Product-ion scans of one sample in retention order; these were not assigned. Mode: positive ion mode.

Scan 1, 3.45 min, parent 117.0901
dominant: 87.0447 89.0595 92.9493 115.0493

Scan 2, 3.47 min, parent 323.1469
dominant: 323.1477
intermediate: 107.0419 113.0584 139.0097 177.0842 178.0926 200.0761 206.0911 218.8637 321.1666

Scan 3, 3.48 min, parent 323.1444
dominant: 323.1479
intermediate: 171.1404 321.1625
minor: 135.0766 145.1069 197.0130 298.1591 305.1581 308.7782 309.8931

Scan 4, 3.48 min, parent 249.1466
dominant: 249.1451
intermediate: 162.9753 164.0654 168.9811 184.9483 204.8466 205.7715 216.0702 237.1014 242.0954

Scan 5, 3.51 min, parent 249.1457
dominant: 249.1485
intermediate: 149.0035 193.0806 215.0732 224.1027
minor: 135.1138 154.9413 202.9812 206.1471 215.1461

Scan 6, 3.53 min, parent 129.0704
dominant: 129.0685
minor: 111.0814

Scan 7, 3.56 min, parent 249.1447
dominant: 249.1445
intermediate: 136.9897 140.9791 144.0921
minor: 129.0725 145.0906 173.0604 191.0662 192.8804 204.8789

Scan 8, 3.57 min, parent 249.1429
dominant: 249.1466
intermediate: 173.0925 216.0941 223.0679
minor: 110.0618 181.0773 192.9974 207.0149 213.0383 237.0744

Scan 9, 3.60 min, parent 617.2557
dominant: 455.9927 540.0049 617.2584
intermediate: 243.9399 245.9364 246.9181 248.9156 329.9585 413.9797 558.0233

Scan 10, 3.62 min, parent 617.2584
dominant: 617.2603
intermediate: 204.9722 245.9358 246.9184 285.9523 329.9561 455.9771 477.9894 540.0043 558.0231

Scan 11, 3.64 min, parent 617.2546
dominant: 269.9359 274.9288 290.9298 331.9533 349.9638 393.9675 455.9809 475.9947 558.0157 617.2517

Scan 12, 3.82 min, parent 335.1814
dominant: 335.1805
intermediate: 99.0826
minor: 84.9545 150.0536 161.0422 211.0708 215.0626 217.0718 312.0124 326.0525

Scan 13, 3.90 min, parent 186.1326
dominant: 163.1115
intermediate: 97.1034 117.0708 145.1045 161.0982 162.9848 169.9881 181.1273 181.9490
minor: 155.9743

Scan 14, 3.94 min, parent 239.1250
dominant: 105.0315 163.0743
intermediate: 164.0775 239.1247
minor: 95.0505 146.0605 151.1111 180.1097 183.0880 235.0502

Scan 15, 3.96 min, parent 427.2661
dominant: 427.2675
intermediate: 278.0171 397.4585 425.2627
minor: 133.1050 248.0110 263.0788 373.9975 386.1032 386.9938

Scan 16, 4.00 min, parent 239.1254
dominant: 163.0743
intermediate: 105.0302 164.0795

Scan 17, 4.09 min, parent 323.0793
dominant: 197.0104 215.0213 323.0769
intermediate: 160.9856 179.0030 261.1152 275.1156 295.1026 313.0931 321.1563

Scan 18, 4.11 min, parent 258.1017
dominant: 106.0350 163.0723 164.0803 258.1007
intermediate: 105.0311 117.0900 189.0428 191.0482 197.0112 197.0801

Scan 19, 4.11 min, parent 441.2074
dominant: 441.2043
intermediate: 162.9675 227.2015 253.1925 256.1117 261.1131 271.1050 292.1364 340.7899 425.3186

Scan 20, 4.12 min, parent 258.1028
dominant: 163.0741 164.0771 197.0090 197.0849 215.0241
intermediate: 105.0340 157.0524 168.0869 191.0589 240.1308

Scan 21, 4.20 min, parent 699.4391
dominant: 369.1951 387.2045 699.4402
intermediate: 269.1040 272.0899 333.1743 353.2279 370.2001
minor: 211.0541 697.4058

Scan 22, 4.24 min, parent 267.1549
dominant: 267.1571
intermediate: 227.0855
minor: 112.9849 181.1217 187.0239 206.8879 215.1750 237.8958 245.0687 256.9350

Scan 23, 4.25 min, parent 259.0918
dominant: 259.0939
intermediate: 213.0875 245.1090
minor: 143.0708 164.0709 223.1647 225.1132 238.1493 241.1045 247.1006

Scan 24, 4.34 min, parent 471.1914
dominant: 245.0710 471.1908
intermediate: 227.0583 227.1242 263.0793 273.0841 296.1464 301.0996 453.4928 469.2401

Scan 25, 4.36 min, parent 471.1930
dominant: 227.0559 471.1974
intermediate: 109.0264 161.0950 183.1078 239.0739 245.0662 319.1023 402.1833 469.2620

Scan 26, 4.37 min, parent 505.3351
dominant: 505.3310
minor: 110.0998 115.9597 191.0308 247.0982 273.1709 413.1276 471.2563 503.2687 503.3305

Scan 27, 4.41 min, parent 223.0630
dominant: 223.0640
intermediate: 159.9680 190.9996 207.0329 209.0092 210.0076 213.2356
minor: 174.1030 192.2456 214.9884

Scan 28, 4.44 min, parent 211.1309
dominant: 211.1318
intermediate: 105.0325 118.0435 131.0838 148.0495 149.0557 169.0677 175.1127 179.1147 193.1219

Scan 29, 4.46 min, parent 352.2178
dominant: 352.2131
intermediate: 101.0615 105.0665 179.0375 195.0335 273.1157 285.2148 303.8765 341.7164 350.1179

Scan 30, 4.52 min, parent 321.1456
dominant: 321.1454
intermediate: 166.9834 167.1469 175.1557 189.1129 202.1012 223.1275 312.1375 319.1499
minor: 113.0942

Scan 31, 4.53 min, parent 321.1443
dominant: 321.1448
intermediate: 148.0814 217.0422 242.0321 302.9750 319.1534
minor: 96.0385 245.0733 263.1178 289.0052

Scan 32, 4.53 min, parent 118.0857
dominant: 118.0850
intermediate: 117.0692
minor: 118.0642

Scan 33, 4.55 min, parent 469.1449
dominant: 469.1498
intermediate: 93.0685
minor: 173.0964 179.1058 183.1292 219.0595 292.1391 407.0747 435.2561 467.3034

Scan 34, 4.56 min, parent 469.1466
dominant: 469.1473
minor: 143.0556 172.0656 192.9638 274.0077 277.0596 308.3107 350.1705 466.2495 467.2730

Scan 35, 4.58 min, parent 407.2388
dominant: 407.2394
intermediate: 205.0918 235.0955 280.9194 302.0950 367.0009 370.1033 381.0902 387.2027 388.8869

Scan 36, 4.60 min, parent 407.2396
dominant: 407.2366
intermediate: 129.1031 207.1402 285.0583 311.1539 317.9132
minor: 140.1145 268.0637 361.2716 405.1938

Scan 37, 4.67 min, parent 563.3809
dominant: 563.3791
intermediate: 561.3416
minor: 159.1117 201.0623 246.0724 369.1919 373.1990 387.2062 476.9925 527.3162

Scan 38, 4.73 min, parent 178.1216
dominant: 178.1190
intermediate: 97.9895 131.0838 155.0057 161.0566
minor: 83.0476 91.0516 119.0466

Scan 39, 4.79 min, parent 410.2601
dominant: 333.1731 410.2607
intermediate: 217.0643 229.1465 235.0298 275.1086 316.9661 347.0857 363.1549 368.1924

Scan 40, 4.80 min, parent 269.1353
dominant: 269.1346
intermediate: 127.0710 173.0378 190.1665 217.0061 228.8426 267.1456
minor: 84.0741 151.0743 247.0039

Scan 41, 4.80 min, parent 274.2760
dominant: 274.2743
intermediate: 222.2499
minor: 107.9697 155.1442 175.1023 214.0341 214.0935 229.1891 232.0957 241.1866

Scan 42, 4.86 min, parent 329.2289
dominant: 329.2280
intermediate: 121.0893 135.0763 149.0957 161.0606 209.1204 247.0828 295.2297 309.2046 311.2212

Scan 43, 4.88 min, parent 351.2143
dominant: 351.2129
intermediate: 107.0717 161.0613 207.0559 241.0762 246.9194 254.0823 272.0670 298.1809 349.1917

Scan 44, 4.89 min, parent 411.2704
dominant: 409.2577 411.2709
intermediate: 201.1003 219.1098 234.9605 285.1527 335.1425 409.2138
minor: 286.2101 302.1528

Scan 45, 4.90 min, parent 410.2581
dominant: 410.2611
intermediate: 211.0957 211.1400 300.0961 314.0878 327.1353 340.2241 351.2126 371.1620 393.2354

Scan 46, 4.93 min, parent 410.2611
dominant: 410.2596
intermediate: 111.0784 230.1496 233.0951 261.0416 315.3686 349.1647 360.0858 368.1410 373.2120

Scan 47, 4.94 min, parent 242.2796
dominant: 96.0883 113.0595 115.0806 142.0600 165.0792 207.1726 207.9691 211.0799 223.0805 227.0659

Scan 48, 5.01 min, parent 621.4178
dominant: 540.0082 621.4169
intermediate: 212.9135 245.9357 269.9359 285.9499 289.9401 475.9912 477.9935 558.0190

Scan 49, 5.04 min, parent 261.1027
dominant: 128.0652 141.0645 207.1053 211.0290 211.0911 219.1183 229.0321 237.9851 243.1102 259.2133

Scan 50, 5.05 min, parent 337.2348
dominant: 335.2166 337.2346
intermediate: 111.0753 277.1730 335.1667
minor: 157.1221 215.1817 267.0963 295.0912 321.2114

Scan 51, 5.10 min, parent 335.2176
dominant: 335.2184
minor: 123.1165 161.0538 223.1042 260.9048 273.0823 292.2357 311.0863 332.9955 333.1893

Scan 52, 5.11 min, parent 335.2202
dominant: 335.2182
intermediate: 101.0505 149.0207 219.1461 228.2079 238.1035 265.0400 303.1396 315.2289 333.2017

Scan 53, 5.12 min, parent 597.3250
dominant: 597.3309
intermediate: 117.0890 125.0920 175.1062 277.1101 349.2136 410.2322 410.9966 594.3357 595.3375

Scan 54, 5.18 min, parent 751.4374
dominant: 437.1938
intermediate: 438.1981 439.1971
minor: 337.2323 339.0169 360.9305 437.1140 567.0380

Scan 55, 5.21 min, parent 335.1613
dominant: 335.1581
intermediate: 173.0781 174.0717 187.1335 206.9255 221.1146 280.2300 292.1450 313.0323 333.1138

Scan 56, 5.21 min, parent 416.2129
dominant: 119.0838
intermediate: 120.0881 135.0782
minor: 85.0274 121.0920 123.0361 133.0649 231.1676 316.9964 416.2067

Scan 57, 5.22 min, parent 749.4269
dominant: 437.1934
intermediate: 438.1971 439.1936

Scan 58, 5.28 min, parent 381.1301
dominant: 381.1330
intermediate: 277.1019 279.2227 356.1905 367.2565 374.9155 375.1033
minor: 233.1814 349.2270 363.3064

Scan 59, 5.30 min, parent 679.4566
dominant: 679.4612
minor: 168.0816 203.0131 275.0291 332.7061 341.2371 429.2330 676.5274 677.4193 677.4996

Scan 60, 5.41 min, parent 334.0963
dominant: 149.0586
intermediate: 105.0323 150.0618 334.0961

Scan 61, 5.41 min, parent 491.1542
dominant: 334.0965
intermediate: 149.0586 335.0989
minor: 105.0320 197.0114 475.1057

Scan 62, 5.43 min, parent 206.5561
dominant: 105.0311
intermediate: 91.0537 106.0342 150.9824 195.0456 197.0108 204.0518
minor: 95.0490 168.9532 183.9840

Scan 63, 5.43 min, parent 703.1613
dominant: 407.0562
intermediate: 149.0591 160.9915 215.0214 389.0474 408.0613 409.0536
minor: 197.0143 285.0640 703.1509

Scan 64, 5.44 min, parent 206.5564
dominant: 105.0314
intermediate: 160.9887 178.9999 194.9807 197.0117 204.0533
minor: 77.0408 134.9711 195.0444 199.9780

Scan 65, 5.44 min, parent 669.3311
dominant: 353.0774 373.2259 669.3331
intermediate: 337.1022 337.2068 354.0820 355.2141 356.2162 374.2372 391.2382

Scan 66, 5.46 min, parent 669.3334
dominant: 353.0739 355.2151 373.2260 669.3387
intermediate: 337.1016 337.2101 338.1110 356.2211 374.2295 391.2330

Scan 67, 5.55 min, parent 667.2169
dominant: 337.1039
intermediate: 337.2383 338.1084 339.2507 373.2254
minor: 171.1018 259.0820 349.2143 355.2204 452.1080

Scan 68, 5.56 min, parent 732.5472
dominant: 117.0863 175.1321 361.2253 732.5518
intermediate: 199.0961 291.2262 370.6745 606.3336 715.5219 717.4534

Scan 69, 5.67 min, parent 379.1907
dominant: 379.1856
minor: 154.9343 163.0837 175.1094 180.0038 237.1090 245.1485 288.0403 340.0782 377.1631

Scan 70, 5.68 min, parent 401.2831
dominant: 401.2881
intermediate: 152.0205 251.9339 385.6731 399.2654
minor: 117.0150 271.0715 287.1491 356.9947 381.3130

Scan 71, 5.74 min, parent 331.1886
dominant: 149.0585 331.1869
minor: 143.0874 240.2346 248.2106 256.1480 279.2253 281.9047 316.0646 329.2009

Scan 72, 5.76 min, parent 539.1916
dominant: 539.1911
intermediate: 86.0966 128.0586 138.0827 143.0858 209.1101 220.2141 253.8390 285.1462 537.3014

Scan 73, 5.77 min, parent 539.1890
dominant: 539.1881
intermediate: 456.1155 537.3171
minor: 87.0415 97.0985 137.0788 188.1056 239.1828 369.2479 413.2278

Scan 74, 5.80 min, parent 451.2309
dominant: 451.2317
intermediate: 279.2021 391.0959 449.2993
minor: 243.1259 261.0995 340.6972 361.0981 363.2389 368.1813

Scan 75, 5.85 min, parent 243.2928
dominant: 152.9963 202.0653

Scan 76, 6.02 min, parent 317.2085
dominant: 317.2048
intermediate: 148.0534 149.0563 179.1810 257.1396 259.0054 279.1001 283.2549 300.2852 315.1569

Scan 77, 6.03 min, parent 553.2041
dominant: 149.0580 553.2036
intermediate: 150.0694 193.0799 194.0932 342.1166
minor: 207.1736 232.1283 295.9142 385.1242

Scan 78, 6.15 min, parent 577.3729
dominant: 89.0579 127.1499 133.0843 177.1112 199.1235 365.1372
intermediate: 221.1349 291.2300 355.2283 573.3491

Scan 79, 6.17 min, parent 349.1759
dominant: 349.1770
intermediate: 111.0801 342.7891
minor: 107.0676 131.0841 195.1172 214.0594 245.1067 333.2863 347.2445

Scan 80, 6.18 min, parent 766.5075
dominant: 89.0582 133.0817 144.0741 177.1126 291.2347 365.1359 451.2299 766.5002
intermediate: 757.9884 758.9902

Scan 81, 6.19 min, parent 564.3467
dominant: 133.0841 561.3975 561.4869 562.4923
intermediate: 89.0592 127.1492 177.1118 199.1243 451.2299 562.3990

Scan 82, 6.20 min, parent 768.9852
dominant: 766.5038 767.0087 768.9859
intermediate: 89.0584 133.0856 163.1116 166.0893 177.1130 221.1418 291.2269

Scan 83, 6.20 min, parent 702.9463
dominant: 365.1348 700.4667 700.9706 702.9482
intermediate: 89.0574 133.0836 177.1104 247.2043 291.2334 692.4542

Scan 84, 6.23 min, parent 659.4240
dominant: 89.0582 133.0847 177.1107 656.4393 656.9404 659.4212
intermediate: 247.2077 647.9277 650.4055 657.4526

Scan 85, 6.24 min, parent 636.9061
dominant: 89.0583 133.0858 628.3932 636.9070
intermediate: 121.0640 177.1132 247.2063 337.2042 634.4274 634.9290

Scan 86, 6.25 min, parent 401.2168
dominant: 123.0056 141.0162 159.0272 169.0121 187.0237 215.0155 271.0800
intermediate: 188.0247 216.0168 243.0853

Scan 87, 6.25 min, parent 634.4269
dominant: 133.0862 625.9249 634.4277
intermediate: 177.1126 247.2062 337.2066 352.7466 407.2077 617.4543 628.3969

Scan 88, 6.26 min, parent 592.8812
dominant: 89.0576 133.0833 247.2079 584.3627 592.8796
intermediate: 85.1000 117.0898 177.1137 291.2295 582.3962

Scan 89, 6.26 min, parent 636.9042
dominant: 634.4332 636.9066
intermediate: 89.0576 133.0852 177.1094 291.2318 626.4121 626.9278 628.8883 634.9224

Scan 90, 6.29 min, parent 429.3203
dominant: 429.3195
minor: 86.0961 134.9662 141.1350 166.0976 239.0194 285.0004 301.1432 358.2200 413.5021

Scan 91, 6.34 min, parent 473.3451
dominant: 473.3458
intermediate: 251.0475 419.2291
minor: 85.1008 89.0547 307.1055 363.1762 420.2472 471.1394 471.3195

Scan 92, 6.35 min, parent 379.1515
dominant: 341.2097 379.1512
intermediate: 111.0432 133.0822 195.1155 363.2992 377.2930
minor: 101.0682 272.1083 325.2352

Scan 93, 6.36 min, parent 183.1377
dominant: 183.1357
intermediate: 85.1031 113.0620 156.1377 159.9684
minor: 137.1299 160.9865

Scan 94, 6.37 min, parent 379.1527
dominant: 379.1490
intermediate: 80.9470 139.1492 341.2039 342.2108 363.3087 377.2410
minor: 85.0997 247.2134 341.1718

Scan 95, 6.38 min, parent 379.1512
dominant: 379.1521
intermediate: 195.1231 208.9617 319.2223 341.2047 342.2065 363.3114 371.2133
minor: 257.1112 346.1294

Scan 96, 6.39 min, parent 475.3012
dominant: 473.3452 475.3071
intermediate: 251.0455 307.1062 363.1650 419.2386
minor: 89.0578 133.0853 177.1098 420.2455

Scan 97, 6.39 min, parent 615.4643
dominant: 319.2234
intermediate: 133.0874 320.2272
minor: 89.0562 175.0933 221.1406 243.1496 267.9716 593.3614 597.4476

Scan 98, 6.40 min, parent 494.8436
dominant: 85.0990 89.0597 133.0853 177.1100 251.0488 384.2422 395.2164 475.2961 476.3125
intermediate: 484.3506

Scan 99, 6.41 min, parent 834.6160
dominant: 89.0581 834.6205
intermediate: 133.0330 133.0857 140.0718 177.1119 242.2885 275.1290 311.2062 817.9949

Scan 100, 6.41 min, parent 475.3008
dominant: 473.3462 475.3016
intermediate: 177.1214 210.1171 251.0449 307.1094 363.1718 373.2142 419.2323
minor: 99.1137

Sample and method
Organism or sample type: Homo sapiens
Mass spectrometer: maXis
Study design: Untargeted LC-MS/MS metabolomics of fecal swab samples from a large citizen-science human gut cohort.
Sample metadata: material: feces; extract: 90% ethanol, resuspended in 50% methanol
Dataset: AmericanGut3K dataset
